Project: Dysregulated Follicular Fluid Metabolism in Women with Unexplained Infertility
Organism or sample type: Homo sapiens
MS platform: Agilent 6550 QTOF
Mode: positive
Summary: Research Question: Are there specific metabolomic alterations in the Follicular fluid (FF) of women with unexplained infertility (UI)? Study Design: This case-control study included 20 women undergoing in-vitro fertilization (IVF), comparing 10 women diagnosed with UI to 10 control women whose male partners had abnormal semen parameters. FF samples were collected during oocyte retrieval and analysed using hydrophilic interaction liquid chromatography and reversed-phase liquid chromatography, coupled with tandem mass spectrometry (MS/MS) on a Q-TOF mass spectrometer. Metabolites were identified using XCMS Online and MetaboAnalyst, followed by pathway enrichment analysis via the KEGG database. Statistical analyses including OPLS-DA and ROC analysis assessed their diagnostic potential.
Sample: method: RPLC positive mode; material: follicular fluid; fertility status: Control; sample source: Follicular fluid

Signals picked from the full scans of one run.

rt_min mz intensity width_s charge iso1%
1.03 178.0247 5.2e4 19 - -
1.03 127.0236 4.0e4 7 1 17
1.03 185.0650 2.1e4 7 - -
1.08 203.0518 5.1e5 11 - -
1.14 245.0731 2.8e4 15 - -
1.14 187.0564 1.8e4 15 - -
1.21 135.0023 2.2e5 12 1 3
1.21 191.0394 1.4e5 12 1 5
1.21 149.0178 8.5e4 12 - -
1.21 134.0183 5.6e4 12 - -
1.21 219.0806 5.5e4 21 - -
1.21 191.0752 2.7e4 12 - -
1.21 161.0176 2.5e4 12 - -
1.21 200.0393 2.4e4 17 - -
1.21 164.0287 2.1e4 12 - -
1.29 175.0334 2.0e5 21 1 18
1.29 162.0495 1.3e5 13 1 6
1.29 175.1179 1.2e5 16 1 8
1.29 169.0574 2.1e4 21 1 18
1.29 194.0210 1.8e4 13 - -
1.34 136.0476 8.0e5 13 - -
1.34 132.0761 2.2e5 12 1 5
1.34 249.0595 2.4e4 16 1 12
1.34 152.0216 2.2e4 12 - -
1.34 227.0778 2.0e4 16 1 14
1.34 189.1332 1.9e4 16 - -
1.34 130.0492 1.7e4 28 - -
1.34 156.0760 1.6e4 20 - -
1.43 114.0661 1.8e6 16 1 4
1.43 188.0689 1.0e5 19 1 12
1.43 176.0647 3.6e4 16 - -
1.43 227.1235 2.6e4 13 1 10
1.43 398.1354 1.6e4 16 1 24
1.43 164.9201 1.6e4 19 - -
1.48 116.0703 8.3e5 16 1 6
1.48 132.1013 1.2e5 16 1 7
1.48 210.0488 4.8e4 16 - -
1.48 104.0702 3.3e4 11 - -
1.48 188.1746 3.0e4 23 1 11
1.55 120.0806 1.1e6 20 1 7
1.55 166.0854 3.5e5 20 1 11
1.55 103.0539 1.4e5 20 1 9
1.55 170.0917 3.2e4 15 1 10
1.55 229.1169 2.6e4 15 - -
1.55 202.0463 2.1e4 15 - -
1.55 265.1165 2.1e4 15 1 15
1.55 160.0964 1.7e4 15 - -
1.61 105.0329 3.3e4 15 1 7
1.74 162.1121 4.1e6 14 1 7
1.74 120.0437 1.3e5 17 1 7
1.74 138.0542 7.8e4 17 1 8
1.74 102.0909 1.8e4 17 - -
1.74 208.1532 1.6e4 24 1 12
1.81 181.0707 6.2e4 21 1 8
1.81 173.0772 1.8e4 17 - -
1.85 130.0855 1.6e5 13 1 7
1.90 158.1530 5.7e4 13 1 10
1.95 118.0860 4.9e6 16 1 5
1.95 257.1462 3.0e5 9 - -
1.95 235.1641 1.7e5 9 - -
1.95 140.0676 1.2e5 12 - -
2.05 258.1088 1.1e5 13 1 8
2.05 221.1845 5.3e4 12 1 10
2.11 104.1068 2.6e6 18 1 5
2.37 162.1117 6.9e4 26 1 7
2.37 130.0642 1.9e4 30 - -
2.42 195.0865 1.6e5 24 1 9
2.45 187.0932 4.1e4 21 1 10
2.51 146.1171 5.4e5 17 1 7
2.51 132.1014 3.6e4 14 1 8
2.57 153.0648 2.4e4 18 - -
2.57 136.0384 2.4e4 18 1 10
2.60 248.1476 4.3e4 17 1 12
2.66 189.1584 5.1e4 17 1 10
2.79 275.1086 1.6e4 19 1 11
2.83 204.1225 3.6e6 22 1 9
2.83 145.0489 3.8e4 22 - -
3.02 139.1109 2.2e5 17 1 10
3.02 217.1036 1.8e5 17 1 9
3.02 197.1257 5.6e4 17 1 10
3.02 197.1135 4.9e4 17 1 9
3.02 143.1172 3.0e4 19 - -
3.07 146.1167 3.4e4 25 1 9
3.15 302.1953 4.7e5 18 1 14
3.15 146.0590 8.1e4 18 1 8
3.15 293.2419 5.7e4 31 1 15
3.15 115.0538 2.1e4 18 1 12
3.15 165.0301 2.1e4 21 1 6
3.15 208.0987 1.7e4 18 1 9
3.19 247.1434 7.3e5 18 1 14
3.19 188.0700 7.2e5 18 1 12
3.19 118.0646 1.1e5 18 1 9
3.19 144.0797 9.7e4 18 1 11
3.19 170.0590 2.8e4 18 1 14
3.19 117.0571 2.5e4 18 - -
3.19 143.0721 2.2e4 18 - -
3.24 144.1014 8.1e5 13 1 8
3.36 202.1793 3.0e6 20 1 11
3.36 102.0909 6.1e4 22 1 5
3.45 160.1323 5.5e4 27 1 9
3.64 230.1849 2.1e4 22 1 17
3.85 217.1035 2.2e4 22 1 11
3.97 211.1429 2.9e4 36 1 12
3.97 215.0879 1.9e4 20 1 12
4.05 218.1380 3.8e5 16 1 10
4.10 100.0754 6.2e5 16 1 5
4.10 231.1192 1.7e5 16 1 8
4.18 118.0857 1.2e5 66 - -
4.18 139.1107 4.3e4 21 1 12
4.25 360.1998 3.9e4 17 1 20
4.25 319.1345 1.9e4 17 - -
4.32 229.1539 1.2e6 17 1 11
4.32 227.1745 2.3e5 17 1 11
4.32 245.0983 4.3e4 22 1 10
4.32 402.2096 2.1e4 26 1 22
4.32 249.1558 2.0e4 17 1 14
4.32 123.1162 1.8e4 21 1 13
4.39 261.1296 2.2e5 17 1 10
4.39 239.1477 6.4e4 12 1 11
4.46 281.1039 2.7e5 21 1 14
4.46 222.0302 5.8e4 21 1 10
4.46 346.2207 4.5e4 21 - -
4.46 208.1322 3.9e4 16 - -
4.46 180.0203 3.1e4 21 1 10
4.46 181.0846 2.5e4 40 1 12
4.53 179.1033 1.3e5 16 1 9
4.53 194.1166 2.1e4 95 - -
4.53 201.1223 2.0e4 16 - -
4.59 245.1345 1.1e5 16 1 11
4.66 114.0910 1.4e6 17 1 6
4.66 232.1531 1.7e5 25 1 12
4.66 363.2149 9.9e4 29 1 22
4.66 272.1840 6.3e4 17 - -
4.66 259.1139 4.9e4 17 1 11
4.66 102.0909 4.7e4 17 - -
4.72 158.1170 4.7e6 16 1 8
4.81 275.1451 1.2e5 17 1 11
4.81 189.1009 3.0e4 20 - -
4.81 280.1527 2.7e4 17 - -
4.81 153.0900 1.9e4 20 1 9
4.86 246.2052 3.3e5 32 1 14
4.86 289.1242 4.4e4 16 1 10
4.86 446.2356 1.9e4 21 1 22
4.86 259.1500 1.6e4 15 - -
4.94 185.1279 1.0e6 15 1 8
4.94 126.0911 4.7e5 15 1 8
4.94 305.1559 1.5e5 12 - -
4.94 125.1066 1.3e5 15 - -
4.94 283.1738 1.1e5 12 - -
4.94 207.1093 1.0e5 15 - -
4.94 141.0902 9.8e4 15 1 8
4.94 123.0798 5.1e4 23 1 9
4.94 143.1173 4.4e4 15 - -
4.94 346.2205 3.8e4 21 1 25
4.94 237.1456 2.2e4 26 1 17
4.99 241.1534 2.3e5 15 1 12
4.99 246.1690 1.6e5 15 - -
4.99 149.0227 1.3e5 29 1 8
4.99 177.0534 3.9e4 29 1 8
4.99 245.0772 2.5e4 32 1 16
4.99 165.0881 1.8e4 18 - -
4.99 314.1582 1.7e4 23 1 22
5.06 289.1607 1.1e5 15 1 11
5.06 102.1271 9.1e4 15 1 6
5.06 361.1990 3.8e4 18 1 23
5.06 267.1784 3.2e4 15 - -
5.06 333.1023 2.8e4 49 1 19
5.06 195.1366 2.4e4 28 1 15
5.12 316.2109 9.1e5 15 1 16
5.12 303.1399 6.2e4 15 1 12
5.12 227.1746 2.4e4 15 - -
5.12 141.1378 2.3e4 16 - -
5.12 125.0958 2.1e4 19 - -
5.12 273.1667 1.7e4 12 - -
5.20 130.1584 1.4e5 12 1 8
5.20 297.1890 3.6e4 12 1 19
5.20 317.1716 2.4e4 33 - -
5.25 416.2258 1.7e5 15 1 20
5.25 304.2098 9.5e4 15 1 23
5.25 319.1713 5.8e4 30 1 14
5.25 221.1687 5.4e4 15 2 30
5.25 303.1762 3.7e4 20 - -
5.25 441.3293 3.6e4 14 1 26
5.32 218.2102 5.5e4 14 - -
5.32 139.1107 5.1e4 30 1 10
5.32 195.1002 3.2e4 37 1 14
5.32 167.0690 3.0e4 33 1 11
5.37 260.1844 4.6e5 15 1 12
5.37 327.1996 1.1e5 15 - -
5.37 349.1815 1.1e5 15 1 15
5.37 311.2033 4.5e4 18 - -
5.37 108.0805 1.7e4 41 - -
5.44 432.2362 1.8e6 28 1 25
5.44 387.1787 9.7e5 28 1 24
5.44 105.0693 2.7e5 28 1 8
5.44 404.2043 1.2e5 25 1 25
5.44 409.1597 1.1e5 25 1 20
5.44 418.2200 9.7e4 25 1 23
5.44 111.0437 9.3e4 426 1 7
5.44 310.1992 6.5e4 13 - -
